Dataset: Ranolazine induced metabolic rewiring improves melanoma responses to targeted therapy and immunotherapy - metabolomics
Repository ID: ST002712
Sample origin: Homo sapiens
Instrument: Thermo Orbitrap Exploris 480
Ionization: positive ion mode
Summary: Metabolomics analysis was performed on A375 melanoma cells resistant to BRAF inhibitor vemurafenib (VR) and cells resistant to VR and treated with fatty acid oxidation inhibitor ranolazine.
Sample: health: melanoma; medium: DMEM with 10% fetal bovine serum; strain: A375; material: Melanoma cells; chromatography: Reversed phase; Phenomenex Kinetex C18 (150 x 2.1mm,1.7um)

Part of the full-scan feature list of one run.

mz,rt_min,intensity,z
200.996,0.03,2.9e5,-
112.967,0.03,2.7e5,-
113.029,0.03,2.5e5,-
110.519,0.03,2.4e5,-
105.016,0.03,2.0e5,-
77.001,0.03,1.8e5,-
173.985,0.03,1.3e5,-
249.593,0.03,1.2e5,-
86.506,0.03,1.1e5,-
86.006,0.03,9.9e4,-
117.028,0.03,9.2e4,-
109.524,0.03,9.1e4,-
87.506,0.03,9.0e4,-
125.530,0.03,7.6e4,-
169.006,0.03,7.3e4,-
140.951,0.03,6.5e4,-
336.803,0.03,6.3e4,-
195.993,0.03,4.3e5,-
138.480,0.03,4.0e5,-
167.999,0.03,4.0e5,-
149.988,0.03,2.9e5,-
141.962,0.03,1.4e5,-
77.500,0.03,1.2e5,-
106.022,0.03,1.1e5,-
503.158,0.03,9.6e4,-
213.946,0.03,8.6e4,-
87.505,0.03,7.7e4,-
119.517,0.03,7.1e4,-
68.495,0.03,7.0e4,-
295.871,0.03,6.9e4,-
142.956,0.03,5.6e4,-
137.483,0.03,4.7e4,-
78.499,0.03,4.4e4,-
251.929,0.03,4.4e4,-
156.991,0.04,2.7e5,-
264.873,0.04,1.6e5,-
125.964,0.04,8.8e4,-
219.473,0.04,5.9e4,-
359.819,0.04,4.8e4,-
178.991,0.04,1.7e5,-
91.009,0.04,1.4e5,-
129.979,0.04,1.1e5,-
127.972,0.04,6.3e4,-
94.012,0.04,5.7e4,-
166.991,0.04,4.5e4,-
98.014,0.05,6.8e5,-
193.989,0.05,8.1e4,-
341.305,0.05,6.8e4,-
150.996,0.05,6.4e4,-
314.277,0.05,5.8e4,-
224.465,0.05,5.7e4,-
223.988,0.05,4.8e5,-
196.994,0.05,8.2e4,-
181.996,0.05,7.9e4,-
119.014,0.05,6.8e4,-
279.232,0.05,6.2e4,-
102.536,0.05,5.8e4,-
190.993,0.05,5.1e4,-
149.988,0.06,2.3e5,-
170.488,0.06,7.9e4,-
457.171,0.06,7.4e4,-
102.092,0.06,6.3e4,-
225.185,0.06,5.2e4,-
172.097,0.06,5.2e4,-
224.988,0.06,6.3e4,-
152.477,0.06,5.9e4,-
225.060,0.06,4.7e4,-
128.107,0.07,6.2e4,-
186.076,0.07,5.2e4,-
370.355,0.07,4.9e4,-
182.991,0.07,6.1e4,-
168.999,0.07,5.8e4,-
320.884,0.07,3.9e4,-
301.058,0.07,3.7e4,-
200.972,0.08,3.2e5,-
149.940,0.08,8.6e4,-
146.081,0.08,5.1e4,-
130.123,0.08,4.8e4,-
170.961,0.08,4.5e4,-
263.237,0.08,4.1e4,-
257.248,0.08,3.7e4,-
172.956,0.08,6.5e5,-
115.964,0.08,3.2e5,-
100.039,0.08,6.9e4,-
126.055,0.08,5.8e4,-
242.211,0.08,5.4e4,-
86.060,0.08,5.3e4,-
256.235,0.08,5.3e4,-
403.249,0.08,6.6e4,-
88.023,0.08,5.4e4,-
187.152,0.08,5.3e4,-
85.065,0.08,4.9e4,-
133.975,0.08,4.0e4,-
119.086,0.09,7.7e5,-
227.411,0.09,1.4e5,-
214.180,0.09,6.1e4,-
74.531,0.09,5.5e4,-
186.131,0.09,5.5e4,-
200.201,0.09,4.8e4,-
227.164,0.09,4.3e4,-
